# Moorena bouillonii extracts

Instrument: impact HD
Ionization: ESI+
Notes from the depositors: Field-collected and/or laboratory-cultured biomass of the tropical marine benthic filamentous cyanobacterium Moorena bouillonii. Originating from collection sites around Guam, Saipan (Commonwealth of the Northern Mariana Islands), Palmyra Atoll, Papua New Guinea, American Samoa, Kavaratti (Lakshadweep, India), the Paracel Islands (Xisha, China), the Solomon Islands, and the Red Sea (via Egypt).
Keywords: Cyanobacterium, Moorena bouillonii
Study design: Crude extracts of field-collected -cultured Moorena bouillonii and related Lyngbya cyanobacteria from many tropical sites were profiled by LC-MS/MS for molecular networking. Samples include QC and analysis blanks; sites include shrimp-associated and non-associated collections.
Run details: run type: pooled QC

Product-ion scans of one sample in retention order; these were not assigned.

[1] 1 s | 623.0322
S (above 40% of base peak): [540.004, 623.031]
M (10-40%): [393.965, 413.971, 415.966, 455.983, 475.990, 477.985, 558.014]
W (below 10%): [269.924, 289.932, 331.944, 351.950, 353.948, 457.978, 478.983, 541.005]

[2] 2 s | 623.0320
S (above 40% of base peak): [540.004, 623.032]
M (10-40%): [331.944, 393.964, 413.970, 415.968, 455.983, 475.990, 477.985, 558.015]
W (below 10%): [269.924, 289.932, 291.928, 333.939, 351.951, 373.958, 395.962, 457.979, 478.984, 541.006, 559.017]

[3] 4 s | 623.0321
S (above 40% of base peak): [540.004, 623.031]
M (10-40%): [331.945, 393.964, 413.971, 415.966, 455.983, 475.990, 477.986, 541.006, 558.015]
W (below 10%): [269.925, 289.931, 290.916, 291.927, 329.950, 351.952, 353.947, 373.958, 395.959, 457.979, 478.984]

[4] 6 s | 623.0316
S (above 40% of base peak): [540.004, 623.032]
M (10-40%): [331.945, 393.964, 413.971, 415.967, 455.982, 475.990, 477.986, 541.007, 558.016]
W (below 10%): [269.924, 287.935, 289.932, 290.916, 351.952, 353.948, 373.958, 395.960, 457.979, 478.985]

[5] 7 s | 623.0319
S (above 40% of base peak): [540.005, 623.032]
M (10-40%): [331.945, 393.964, 413.970, 415.967, 455.984, 475.990, 477.986, 558.015]
W (below 10%): [269.925, 289.932, 329.949, 333.940, 351.952, 353.947, 373.958, 395.961, 457.978, 478.982, 541.006]

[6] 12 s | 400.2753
S (above 40% of base peak): [115.933, 400.274]
M (10-40%): [133.945]
W (below 10%): [100.082, 113.939, 116.943, 131.946, 149.967, 151.958, 247.918, 287.941, 355.939, 371.965, 373.958, 393.963, 395.956, 397.954]

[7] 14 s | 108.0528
S (above 40% of base peak): [108.053]
M (10-40%): [92.019, 93.027, 106.037]
W (below 10%): [65.004, 66.011, 67.019, 78.003, 79.022, 80.017, 81.039, 89.007, 91.024, 94.030, 96.015]

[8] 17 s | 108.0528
S (above 40% of base peak): [108.053]
M (10-40%): [92.019, 93.027, 106.037]
W (below 10%): [65.004, 66.011, 67.020, 78.002, 79.022, 80.017, 81.037, 89.007, 91.022, 94.029, 96.017, 97.019]

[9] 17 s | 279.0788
S (above 40% of base peak): [108.017, 124.061, 155.989, 204.026]
M (10-40%): [92.019, 186.014, 213.097, 279.078]
W (below 10%): [93.026, 95.031, 107.033, 108.052, 109.020, 110.032, 122.045, 123.053, 125.064, 156.992, 187.017, 205.029, 206.023, 214.100]

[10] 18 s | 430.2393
S (above 40% of base peak): [216.106]
M (10-40%): [115.012, 123.091, 159.044, 217.110, 399.209]
W (below 10%): [81.037, 84.051, 95.055, 99.015, 102.062, 108.053, 116.026, 124.095, 128.081, 160.052, 176.070, 242.125, 298.185, 301.068, 400.214, 430.240]

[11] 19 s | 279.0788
S (above 40% of base peak): [108.016, 124.061, 155.989, 204.026]
M (10-40%): [92.019, 186.014, 213.097, 279.079]
W (below 10%): [65.004, 93.024, 95.030, 107.032, 109.020, 110.033, 122.045, 123.053, 125.048, 125.064, 156.992, 205.028, 206.023, 214.098]

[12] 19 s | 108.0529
S (above 40% of base peak): [108.053]
M (10-40%): [65.004, 92.019, 93.027, 106.037]
W (below 10%): [66.011, 67.019, 79.022, 80.017, 89.007, 91.023, 94.030, 96.013]

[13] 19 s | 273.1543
S (above 40% of base peak): [273.154]
M (10-40%): [116.025, 271.137]
W (below 10%): [108.053, 119.060, 121.063, 138.014, 170.997, 199.103, 213.122, 229.093, 271.171]

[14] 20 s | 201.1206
S (above 40% of base peak): [201.121]
M (10-40%): [131.949, 144.058, 145.064, 171.072, 185.089, 186.096]
W (below 10%): [106.037, 108.053, 115.895, 115.952, 116.945, 117.894, 129.044, 133.947, 146.072, 156.045, 158.073, 159.083, 160.090, 170.062, 172.075]

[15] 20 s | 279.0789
S (above 40% of base peak): [108.016, 124.061, 204.026]
M (10-40%): [92.019, 155.989, 186.013, 213.096, 279.079]
W (below 10%): [93.024, 95.030, 107.033, 109.019, 110.032, 122.045, 123.052, 125.046, 125.064, 187.016, 196.068, 205.029, 206.021, 214.101]

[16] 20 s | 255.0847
S (above 40% of base peak): [87.991, 116.026]
M (10-40%): [59.955, 107.045]
W (below 10%): [88.994, 89.988, 95.056, 106.036, 108.054, 109.055, 117.027, 118.024, 124.053, 138.011, 139.021, 140.029, 168.063, 169.069, 181.989, 198.095, 224.106, 253.158]

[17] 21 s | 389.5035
S (above 40% of base peak): [149.001]
M (10-40%): [117.933, 151.958, 362.169]

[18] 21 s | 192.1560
S (above 40% of base peak): [107.045, 192.156]
M (10-40%): [105.935, 108.053, 120.054, 121.062]
W (below 10%): [64.900, 92.019, 106.038, 106.939, 107.932, 108.935, 109.932, 122.069, 126.911, 134.034, 134.073, 148.088, 149.932, 150.068, 151.002, 181.053]

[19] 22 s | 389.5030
S (above 40% of base peak): [149.001, 387.231]
M (10-40%): [95.019, 108.051, 115.936, 116.026, 167.013, 199.007, 205.115]

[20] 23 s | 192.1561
S (above 40% of base peak): [107.044, 192.155]
M (10-40%): [105.935, 107.932, 108.051, 121.062]
W (below 10%): [63.894, 64.903, 72.013, 98.912, 106.037, 108.932, 109.930, 120.054, 126.910, 134.038, 134.072, 146.924, 148.088, 148.920, 149.929]

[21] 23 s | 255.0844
S (above 40% of base peak): [87.990, 116.026]
M (10-40%): [139.021]
W (below 10%): [59.955, 74.064, 88.993, 89.989, 106.036, 107.044, 108.052, 117.031, 118.023, 124.049, 138.014, 140.027, 158.048, 168.062, 181.991, 198.083, 212.106, 230.945, 255.085]

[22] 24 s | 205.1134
S (above 40% of base peak): [121.062]
M (10-40%): [122.067, 134.072]
W (below 10%): [106.037, 107.045, 120.053, 122.035, 132.055, 135.079, 139.039, 146.072, 148.088]

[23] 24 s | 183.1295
S (above 40% of base peak): [72.047, 116.945]
M (10-40%): [98.867, 100.866, 102.865, 113.936, 126.943, 148.939, 165.956]
W (below 10%): [72.904, 73.050, 75.911, 84.915, 97.940, 98.933, 100.049, 114.929, 115.937, 117.950, 139.899, 143.895]

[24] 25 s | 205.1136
S (above 40% of base peak): [121.062]
M (10-40%): [122.067, 134.071]
W (below 10%): [79.025, 106.037, 107.044, 120.054, 122.034, 135.078, 148.089]

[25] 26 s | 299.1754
S (above 40% of base peak): [254.152]
M (10-40%): [171.070, 183.070, 184.067, 185.086, 186.085, 195.075, 197.084, 198.084, 199.093, 212.100, 225.110, 237.122, 255.152, 282.148]
W (below 10%): [108.051, 169.055, 172.067, 196.076, 210.088, 213.121, 221.092]

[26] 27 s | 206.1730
S (above 40% of base peak): [121.062, 206.173]
M (10-40%): [134.072]
W (below 10%): [84.927, 91.025, 106.036, 107.045, 108.051, 109.064, 120.055, 122.067, 124.084, 132.054, 135.080, 136.085, 148.089]

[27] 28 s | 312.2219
S (above 40% of base peak): [219.158]
M (10-40%): [203.125, 220.161]
W (below 10%): [94.035, 121.075, 133.076, 161.111, 204.129, 221.164]

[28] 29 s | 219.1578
S (above 40% of base peak): [203.126, 219.158]
M (10-40%): [119.058, 121.074, 133.077, 145.078, 161.111, 187.093, 204.130]
W (below 10%): [91.023, 105.041, 107.056, 131.059, 134.075, 143.061, 147.056, 147.095, 160.103, 161.075, 170.087, 173.076, 175.128]

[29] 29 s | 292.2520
S (above 40% of base peak): [219.158]
M (10-40%): [203.125, 220.161]
W (below 10%): [108.055, 119.058, 133.078, 147.092, 175.125, 204.129]

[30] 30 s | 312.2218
S (above 40% of base peak): [219.158]
M (10-40%): [203.125, 220.161]
W (below 10%): [94.035, 121.075, 161.111, 204.129, 221.165]

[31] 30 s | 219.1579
S (above 40% of base peak): [203.125, 219.158]
M (10-40%): [119.059, 121.073, 133.078, 161.111, 204.129]
W (below 10%): [91.025, 105.041, 107.058, 134.079, 135.089, 145.077, 147.057, 147.094, 160.103, 161.074, 170.087, 173.076, 175.126, 187.093, 188.100]

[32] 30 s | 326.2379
S (above 40% of base peak): [219.158]
M (10-40%): [203.126, 220.161]
W (below 10%): [108.053, 161.111, 204.129, 221.164]

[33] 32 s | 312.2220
S (above 40% of base peak): [219.158]
M (10-40%): [203.125, 220.162]
W (below 10%): [94.035, 121.075, 133.077, 161.111, 204.129, 221.164]

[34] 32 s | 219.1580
S (above 40% of base peak): [203.125, 219.157]
M (10-40%): [105.041, 119.059, 121.074, 133.076, 161.075, 161.112, 204.130]
W (below 10%): [79.022, 117.043, 131.062, 135.090, 145.077, 147.056, 147.095, 160.102, 162.077, 173.075, 175.130, 187.094, 188.100]

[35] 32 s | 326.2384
S (above 40% of base peak): [219.158]
M (10-40%): [203.125, 220.162]
W (below 10%): [108.053, 121.076, 161.074, 161.110, 175.127, 179.087, 204.127, 221.166]

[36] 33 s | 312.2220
S (above 40% of base peak): [219.158]
M (10-40%): [203.125, 220.162]
W (below 10%): [94.035, 161.111, 175.128, 204.128, 221.165]

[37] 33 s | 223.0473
S (above 40% of base peak): [190.983, 207.015, 208.994]
M (10-40%): [192.981, 208.017, 209.996, 210.992]
W (below 10%): [73.014, 91.025, 108.056, 118.970, 121.038, 133.078, 151.002, 164.962, 169.014, 178.982, 191.983, 194.976, 196.958, 214.969, 221.191]

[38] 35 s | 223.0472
S (above 40% of base peak): [190.983, 207.015, 208.995]
M (10-40%): [209.995, 210.993]
W (below 10%): [73.013, 91.026, 132.991, 151.001, 169.014, 178.945, 180.960, 189.002, 191.981, 192.979, 194.981, 196.958, 208.017, 212.988, 214.971, 215.970, 221.193]

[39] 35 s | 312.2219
S (above 40% of base peak): [219.157]
M (10-40%): [94.035, 203.126, 220.161]
W (below 10%): [84.928, 95.036, 119.059, 121.076, 133.076, 161.110, 163.090, 204.133, 221.162]

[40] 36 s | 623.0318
S (above 40% of base peak): [540.004, 623.031]
M (10-40%): [331.945, 393.964, 413.971, 415.967, 455.983, 475.990, 477.986, 558.016]
W (below 10%): [287.936, 289.932, 290.916, 329.947, 351.951, 353.947, 373.957, 457.978, 541.006]

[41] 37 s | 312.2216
S (above 40% of base peak): [219.158]
M (10-40%): [94.035, 220.162]
W (below 10%): [119.057, 135.055, 163.090, 203.125, 204.127]

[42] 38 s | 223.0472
S (above 40% of base peak): [190.982, 207.015, 208.995]
M (10-40%): [132.991, 169.015, 191.988, 192.981, 208.017, 209.997]
W (below 10%): [148.045, 164.962, 189.003, 194.980]

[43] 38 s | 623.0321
S (above 40% of base peak): [540.005, 623.032]
M (10-40%): [331.944, 393.965, 413.972, 415.967, 455.983, 475.990, 477.986, 541.006, 558.016]
W (below 10%): [269.923, 289.932, 290.917, 291.927, 329.950, 333.941, 351.951, 352.935, 373.958, 457.979, 478.986]

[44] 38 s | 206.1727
S (above 40% of base peak): [134.072, 135.080, 150.045, 206.173]
M (10-40%): [117.043, 118.051]
W (below 10%): [91.024, 93.027, 103.025, 106.037, 107.044, 119.055, 122.011, 125.021, 136.083, 148.090, 151.049]

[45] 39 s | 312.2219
S (above 40% of base peak): [219.158]
M (10-40%): [94.036, 220.162]
W (below 10%): [95.037, 119.059, 135.056, 161.111, 163.090, 203.125, 204.129]

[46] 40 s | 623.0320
S (above 40% of base peak): [540.004, 623.032]
M (10-40%): [331.944, 393.964, 413.972, 415.967, 455.982, 475.990, 477.985, 541.006, 558.016]
W (below 10%): [125.966, 269.924, 287.936, 289.932, 329.948, 351.951, 352.937, 353.948, 373.957, 395.961, 457.981]

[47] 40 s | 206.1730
S (above 40% of base peak): [134.072, 135.079, 150.045, 206.173]
M (10-40%): [117.043, 118.051]
W (below 10%): [94.035, 103.025, 106.037, 107.045, 115.027, 119.052, 125.022, 136.083, 148.089, 151.048]

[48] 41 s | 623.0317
S (above 40% of base peak): [540.004, 623.032]
M (10-40%): [331.945, 393.964, 413.971, 415.967, 455.984, 475.990, 477.986, 541.006, 558.016]
W (below 10%): [269.923, 287.936, 289.932, 291.926, 311.938, 329.949, 333.939, 351.952, 353.948, 457.981, 559.019]

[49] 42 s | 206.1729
S (above 40% of base peak): [135.080, 150.045, 206.172]
M (10-40%): [118.051, 134.071]
W (below 10%): [90.015, 91.024, 93.027, 94.036, 103.025, 106.038, 107.046, 115.026, 117.043, 122.010, 125.024, 136.083, 148.089, 151.047]

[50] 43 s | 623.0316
S (above 40% of base peak): [540.004, 623.032]
M (10-40%): [331.944, 393.964, 413.971, 415.967, 455.983, 475.990, 477.987, 541.007, 558.016]
W (below 10%): [269.923, 287.937, 289.932, 290.916, 333.941, 351.952, 353.948, 373.956, 457.978, 478.983]

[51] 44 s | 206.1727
S (above 40% of base peak): [134.073, 135.080, 150.044, 206.173]
M (10-40%): [117.043, 118.051]
W (below 10%): [93.026, 107.028, 115.028, 136.084, 146.070, 148.063, 151.047, 181.999]

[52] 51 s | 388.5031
S (above 40% of base peak): [174.995, 331.121]
M (10-40%): [149.000, 227.031, 231.063, 275.054, 332.126]
W (below 10%): [83.018, 101.030, 193.010, 276.061, 333.127, 376.256, 386.258]

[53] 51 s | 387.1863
S (above 40% of base peak): [174.995, 331.121]
M (10-40%): [275.056]
W (below 10%): [83.018, 101.029, 147.094, 148.093, 148.999, 175.997, 181.006, 193.006, 227.031, 228.037, 231.062, 276.058, 332.125]

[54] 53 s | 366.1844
S (above 40% of base peak): [148.002]
M (10-40%): [87.990, 116.026, 149.997, 366.184]
W (below 10%): [72.047, 76.920, 89.988, 117.024, 118.021, 149.004, 161.074, 217.143, 284.277, 307.135]

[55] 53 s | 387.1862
S (above 40% of base peak): [174.995, 331.121]
M (10-40%): [231.062, 275.055]
W (below 10%): [83.017, 101.033, 129.046, 147.095, 148.999, 175.999, 177.002, 181.008, 193.007, 227.032, 243.065, 283.096, 311.179, 329.191, 332.126, 385.191, 387.187]

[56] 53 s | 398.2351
S (above 40% of base peak): [398.235]
W (below 10%): [113.937, 115.934, 116.934, 125.967, 133.945, 247.920, 269.919, 331.942]

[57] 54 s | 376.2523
S (above 40% of base peak): [376.252]
M (10-40%): [184.113, 292.191, 293.176, 302.175, 374.261]
W (below 10%): [130.981, 138.102, 148.987, 166.100, 209.112, 210.093, 218.113, 275.161, 294.186, 303.177, 311.183, 358.239]

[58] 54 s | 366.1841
S (above 40% of base peak): [116.026, 148.002]
M (10-40%): [87.990, 366.184]
W (below 10%): [72.049, 76.918, 117.029, 118.021, 149.004, 149.997, 159.093, 161.078, 217.143, 284.280, 309.148]

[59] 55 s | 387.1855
S (above 40% of base peak): [174.995, 331.121]
M (10-40%): [231.063, 275.056, 332.125]
W (below 10%): [83.019, 136.898, 147.095, 172.919, 175.998, 190.930, 193.008, 227.029, 228.038, 276.060, 329.186, 341.122]

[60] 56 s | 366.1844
S (above 40% of base peak): [148.002]
M (10-40%): [87.991, 116.026, 366.184]
W (below 10%): [72.047, 76.919, 104.023, 117.029, 149.004, 149.996]

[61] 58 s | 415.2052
S (above 40% of base peak): [119.059]
M (10-40%): [107.058, 120.062, 135.055]
W (below 10%): [91.024, 103.025, 104.032, 105.042, 111.016, 117.043, 133.041]

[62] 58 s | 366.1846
S (above 40% of base peak): [116.026, 148.002, 366.184]
M (10-40%): [87.991]
W (below 10%): [118.022, 149.009, 149.999, 166.101, 284.285]

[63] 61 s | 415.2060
S (above 40% of base peak): [119.059]
M (10-40%): [107.058, 135.055]
W (below 10%): [84.997, 91.025, 105.041, 120.063, 133.041, 136.057]
